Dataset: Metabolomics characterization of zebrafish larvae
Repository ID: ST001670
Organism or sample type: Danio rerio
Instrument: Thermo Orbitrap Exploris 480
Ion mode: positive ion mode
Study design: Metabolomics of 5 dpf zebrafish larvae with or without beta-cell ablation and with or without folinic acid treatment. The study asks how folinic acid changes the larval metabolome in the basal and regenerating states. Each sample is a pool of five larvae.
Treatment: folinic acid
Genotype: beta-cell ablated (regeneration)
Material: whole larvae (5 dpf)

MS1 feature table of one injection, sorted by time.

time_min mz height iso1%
9.04 122.925 8.6e5 -
9.04 160.901 6.8e5 -
9.04 156.042 5.6e5 -
9.04 194.033 1.5e5 -
9.04 300.946 1.5e5 -
9.04 162.900 1.0e5 -
9.05 174.896 6.2e5 -
9.05 274.910 2.0e5 -
9.05 356.855 1.4e5 -
9.05 454.833 9.9e4 -
9.05 250.808 8.7e4 -
9.08 330.819 1.1e5 -
9.09 81.045 4.9e5 -
9.09 278.952 3.5e5 20
9.09 456.791 1.9e5 -
9.09 348.785 8.6e4 -
9.10 96.928 4.5e5 -
9.11 276.868 5.0e5 -
9.11 310.829 3.4e5 -
9.11 138.944 3.3e5 -
9.11 121.923 3.2e5 -
9.11 231.989 3.0e5 -
9.11 502.815 2.8e5 -
9.11 182.964 1.5e5 -
9.11 176.894 1.3e5 -
9.11 77.927 1.3e5 -
9.11 702.736 1.2e5 -
9.11 308.850 1.1e5 -
9.11 112.896 8.3e4 -
9.12 234.933 8.8e5 -
9.12 123.920 7.7e5 -
9.12 402.840 5.2e5 -
9.12 206.886 3.6e5 -
9.12 750.722 3.1e5 -
9.12 654.744 2.4e5 -
9.12 498.859 2.4e5 -
9.12 404.838 2.0e5 -
9.12 752.720 2.0e5 -
9.12 177.879 1.9e5 -
9.12 338.889 1.7e5 -
9.12 373.833 1.7e5 -
9.12 125.918 1.6e5 -
9.12 294.880 1.5e5 -
9.12 291.887 1.5e5 -
9.12 850.697 1.4e5 -
9.12 554.768 1.4e5 -
9.12 208.884 1.2e5 -
9.12 598.833 9.7e4 -
9.13 179.093 4.8e5 -
9.13 713.785 1.8e5 -
9.13 305.870 1.5e5 -
9.14 616.809 7.6e5 -
9.14 514.872 5.4e5 -
9.14 612.848 4.8e5 -
9.14 584.815 4.2e5 -
9.14 632.823 4.1e5 -
9.14 631.827 4.0e5 -
9.14 234.937 3.7e5 -
9.14 795.755 3.1e5 -
9.14 533.849 2.8e5 -
9.14 811.762 2.7e5 -
9.14 796.749 2.6e5 -
9.14 710.826 2.5e5 -
9.14 746.768 2.5e5 -
9.14 430.909 2.5e5 -
9.14 376.930 2.4e5 -
9.14 506.783 2.3e5 -
9.14 737.764 2.2e5 -
9.14 843.747 2.2e5 47
9.14 334.919 2.1e5 -
9.14 894.726 2.0e5 -
9.14 848.700 2.0e5 -
9.14 730.798 1.9e5 -
9.14 792.778 1.9e5 -
9.14 768.734 1.8e5 -
9.14 611.855 1.7e5 -
9.14 586.813 1.7e5 -
9.14 604.760 1.7e5 -
9.14 788.749 1.7e5 -
9.14 446.762 1.6e5 -
9.14 893.730 1.5e5 -
9.14 336.871 1.5e5 -
9.14 360.812 1.4e5 -
9.14 413.856 1.4e5 -
9.14 683.762 1.3e5 -
9.14 857.254 1.3e5 -
9.14 130.904 1.3e5 -
9.14 239.917 1.3e5 -
9.14 458.789 1.2e5 -
9.14 840.761 1.1e5 -
9.14 767.738 1.1e5 -
9.14 390.858 1.1e5 -
9.14 376.826 1.0e5 -
9.14 222.906 1.0e5 -
9.14 650.786 8.5e4 -
9.14 82.537 8.5e4 -
9.16 202.108 9.5e4 -
9.16 123.928 9.2e4 -
9.17 392.907 2.7e5 -
9.17 192.907 2.5e5 -
9.17 744.772 2.4e5 -
9.17 738.762 2.2e5 63
9.17 388.861 2.2e5 -
9.17 534.844 2.1e5 -
9.17 611.809 1.8e5 -
9.17 785.767 1.5e5 -
9.17 861.732 1.4e5 -
9.17 693.799 1.3e5 -
9.17 697.283 1.3e5 -
9.17 805.765 1.1e5 -
9.17 500.856 9.7e4 -
9.17 91.421 9.4e4 -
9.17 107.719 9.0e4 -
9.18 598.795 8.2e5 14
9.18 826.777 7.4e5 19
9.18 374.827 7.0e5 -
9.18 500.817 6.8e5 -
9.18 322.874 6.3e5 -
9.18 568.784 5.3e5 -
9.18 794.751 5.2e5 -
9.18 518.830 5.1e5 -
9.18 334.873 5.0e5 -
9.18 306.861 4.5e5 -
9.18 79.990 3.8e5 -
9.18 708.829 3.8e5 -
9.18 714.784 3.6e5 -
9.18 408.806 3.2e5 -
9.18 812.760 3.2e5 -
9.18 689.773 3.0e5 59
9.18 745.769 2.9e5 -
9.18 420.852 2.9e5 -
9.18 83.224 2.9e5 -
9.18 609.809 2.7e5 -
9.18 596.836 2.4e5 -
9.18 892.727 2.3e5 -
9.18 787.752 2.3e5 -
9.18 236.900 2.2e5 -
9.18 662.793 2.1e5 -
9.18 334.866 1.9e5 -
9.18 131.904 1.9e5 -
9.18 180.872 1.8e5 -
9.18 883.744 1.8e5 -
9.18 793.760 1.7e5 -
9.18 786.756 1.4e5 -
9.18 687.790 1.4e5 -
9.18 736.778 1.3e5 -
9.18 474.901 1.3e5 -
9.18 490.884 1.1e5 -
9.18 83.223 1.1e5 -
9.18 282.980 9.9e4 -
9.18 760.773 9.9e4 -
9.18 747.768 9.5e4 -
9.18 312.827 9.4e4 -
9.19 124.923 8.3e5 -
9.19 696.775 5.8e5 60
9.19 315.879 5.8e5 -
9.19 486.838 5.3e5 -
9.19 81.045 4.9e5 -
9.19 862.715 4.6e5 43
9.19 140.936 4.5e5 -
9.19 695.781 3.8e5 -
9.19 278.943 3.8e5 -
9.19 688.775 3.4e5 -
9.19 652.744 3.4e5 -
9.19 570.781 2.8e5 -
9.19 488.836 2.7e5 -
9.19 806.806 2.4e5 -
9.19 707.789 2.1e5 -
9.19 128.904 2.0e5 -
9.19 80.534 2.0e5 -
9.19 319.873 1.9e5 -
9.19 376.919 1.8e5 -
9.19 224.898 1.8e5 -
9.19 709.785 1.7e5 -
9.19 96.925 1.6e5 -
9.19 702.737 1.6e5 -
9.19 670.759 1.6e5 -
9.19 835.746 1.6e5 -
9.19 858.750 1.4e5 -
9.19 841.763 1.4e5 -
9.19 221.897 1.4e5 -
9.19 842.755 1.3e5 -
9.19 890.756 1.3e5 -
9.19 664.789 1.2e5 -
9.19 317.877 1.2e5 -
9.19 752.762 1.1e5 -
9.19 836.738 1.0e5 -
9.19 709.740 1.0e5 -
9.19 795.256 9.8e4 -
9.19 329.966 9.2e4 -
9.19 837.741 9.0e4 -
9.19 784.767 8.6e4 -
9.20 278.866 1.5e5 -
9.20 77.927 1.2e5 -
9.21 234.946 1.1e5 -
9.21 742.787 1.0e5 -
9.22 136.949 1.8e5 -
9.23 140.082 2.2e5 -
9.23 100.039 1.2e5 -
9.23 117.066 1.1e5 -
9.23 86.060 1.0e5 -
9.25 99.055 1.9e5 -
9.26 180.966 7.7e5 -
9.26 109.917 6.0e5 -
9.26 472.804 5.0e5 -
9.26 358.814 3.3e5 -
9.26 294.929 3.0e5 -
9.26 432.852 2.7e5 -
9.26 234.942 2.0e5 -
9.26 572.877 1.5e5 -
9.26 532.825 1.2e5 -
9.26 373.833 1.2e5 -
9.26 446.762 1.1e5 -
9.26 94.045 1.1e5 -
9.26 472.822 1.1e5 -
9.26 111.915 1.1e5 -
9.26 650.787 1.0e5 -
9.26 410.804 1.0e5 -
9.26 696.285 9.8e4 -
9.26 434.849 9.3e4 -
9.26 82.537 8.9e4 -
9.26 244.165 8.7e4 -
9.27 214.850 2.4e5 -
9.27 807.717 1.2e5 -
9.30 630.797 9.0e4 -
9.31 81.045 4.8e5 -
9.31 330.819 1.5e5 -
9.31 176.894 1.3e5 -
9.32 194.033 1.3e5 -
9.32 274.852 1.2e5 -
9.32 138.919 1.1e5 -
9.35 628.800 9.8e4 -
9.36 250.808 8.7e4 -
9.37 120.966 6.4e5 -
9.37 250.153 4.2e5 -
9.37 454.833 1.5e5 -
9.37 104.992 1.4e5 -
9.37 249.150 9.4e4 -
9.38 212.197 5.3e5 -
9.38 156.042 5.0e5 5
9.38 356.855 3.0e5 -
9.38 400.882 2.9e5 -
9.38 314.845 1.1e5 -
9.38 288.889 1.0e5 -
9.38 211.194 9.9e4 -
9.38 402.879 9.6e4 -
9.38 358.854 8.7e4 -
9.39 274.910 5.3e5 -
9.39 496.901 3.9e5 -
9.39 276.908 1.5e5 -
9.39 482.885 1.4e5 -
9.39 594.878 1.4e5 -
9.39 438.859 1.3e5 -
9.39 498.898 1.3e5 -
9.39 260.894 1.1e5 -
9.39 298.871 1.0e5 -
9.39 262.969 8.5e4 -
9.40 204.928 6.3e5 -
9.40 340.882 3.6e5 -
9.40 162.899 3.5e5 -
9.40 384.908 2.9e5 -
9.40 196.878 2.6e5 -
9.40 578.904 1.7e5 -
9.40 206.926 1.1e5 -
9.40 564.887 8.5e4 -
9.42 258.936 6.2e5 -
9.42 480.927 6.0e5 12
9.42 78.956 5.8e5 -
9.42 466.911 2.1e5 -
9.42 158.922 1.8e5 -
9.42 422.885 1.8e5 -
9.42 504.888 1.3e5 -
9.42 660.907 9.5e4 -
9.42 244.920 9.4e4 -
9.42 216.014 9.4e4 -
9.42 260.934 9.3e4 -
9.42 272.915 9.3e4 -
9.43 324.908 5.8e5 -
9.43 368.934 5.1e5 10
9.43 562.930 3.7e5 15
9.43 406.911 3.3e5 -
9.43 122.964 2.1e5 -
9.43 164.992 1.9e5 -
9.43 106.951 1.8e5 -
9.43 103.951 1.7e5 -
9.43 146.926 1.4e5 -
9.43 548.913 1.4e5 -
9.43 282.897 1.3e5 -
9.43 310.892 1.2e5 -
9.43 586.891 1.1e5 -
9.43 326.906 1.1e5 -
9.43 328.998 9.0e4 -
9.44 546.956 7.7e5 14
9.44 450.937 4.1e5 9
9.44 628.959 3.8e5 16
9.44 180.904 3.6e5 -
9.44 532.940 2.7e5 -
9.44 570.917 2.5e5 -
9.44 266.923 2.2e5 -
9.44 488.914 2.2e5 -
9.44 644.933 1.9e5 -
9.44 294.918 1.8e5 -
9.44 614.944 1.7e5 -
9.44 652.920 1.5e5 -
9.44 262.907 1.3e5 -
9.44 293.054 1.2e5 -
9.44 246.996 1.1e5 -
9.44 734.923 1.1e5 -
9.44 348.926 1.1e5 -
9.44 360.959 1.0e5 -
9.44 556.900 9.2e4 -
9.44 354.958 8.6e4 -
9.44 668.894 8.6e4 -
9.44 344.910 8.4e4 -
9.44 294.000 8.3e4 -
9.45 376.921 1.6e5 -
9.45 123.055 1.3e5 -
9.45 310.931 1.1e5 -
9.45 704.933 1.1e5 -
9.46 256.941 1.8e5 -
9.46 420.947 1.0e5 -
9.47 434.963 8.9e5 11
9.47 204.967 8.2e5 -
9.47 390.937 7.9e5 7
9.47 105.996 7.6e5 -
9.47 188.954 6.3e5 -
9.47 694.988 6.3e5 19
9.47 554.943 6.2e5 11
9.47 516.966 6.0e5 16
9.47 472.940 4.8e5 -
9.47 636.946 4.1e5 -
9.47 278.944 3.6e5 -
9.47 598.969 3.6e5 -
9.47 776.990 3.3e5 17
9.47 680.973 2.7e5 15
9.47 710.962 2.6e5 -
9.47 313.025 2.4e5 -
9.47 718.949 2.4e5 -
9.47 228.946 1.9e5 -
9.47 200.041 1.9e5 -
9.47 762.977 1.8e5 -
9.47 800.952 1.6e5 -
9.47 540.927 1.6e5 -
9.47 106.997 1.5e5 -
9.47 567.990 1.5e5 -
9.47 234.179 1.4e5 -
9.47 792.966 1.4e5 -
9.47 858.994 1.3e5 -
9.47 696.947 1.3e5 -
9.47 472.997 1.2e5 -
9.47 622.929 1.2e5 -
9.47 726.937 1.2e5 -
9.47 866.981 1.2e5 -
9.47 309.937 1.1e5 -
9.47 616.978 1.0e5 -
9.47 844.979 1.0e5 -
9.47 121.970 9.2e4 -
9.47 502.950 9.2e4 -
9.47 786.937 9.2e4 -
9.47 874.969 9.0e4 -
9.47 816.926 8.7e4 -
9.47 512.932 8.7e4 -
9.47 591.951 8.3e4 -
9.48 582.995 7.3e5 16
9.48 620.972 5.5e5 13
9.48 664.998 4.6e5 16
9.48 761.017 4.5e5 21
9.48 262.982 2.8e5 -
9.48 843.019 2.8e5 -
9.48 747.001 2.7e5 -
9.48 332.952 2.6e5 -
9.48 246.933 2.4e5 -
9.48 606.957 2.2e5 -
9.48 329.008 1.9e5 -
9.48 328.936 1.9e5 -
9.48 784.979 1.9e5 -
9.48 526.988 1.8e5 -
9.48 829.004 1.8e5 -
9.48 516.987 1.7e5 -
9.48 104.998 1.7e5 -
9.48 486.977 1.7e5 -
9.48 650.979 1.2e5 -
9.48 322.970 1.1e5 -
9.48 458.924 1.1e5 -
9.48 496.959 1.0e5 -
9.48 732.983 9.9e4 -
9.48 251.983 9.0e4 -
9.50 91.972 1.3e5 -
9.50 426.987 1.1e5 -
9.50 395.028 1.1e5 -
9.50 527.968 9.3e4 -
9.51 104.988 2.1e5 -
9.51 104.996 1.9e5 -
9.51 575.977 1.3e5 -
9.51 77.969 1.2e5 -
9.51 583.965 1.1e5 -
9.52 702.975 3.4e5 14
9.52 74.060 2.3e5 -
9.52 568.974 1.3e5 -
9.53 212.972 2.9e5 -
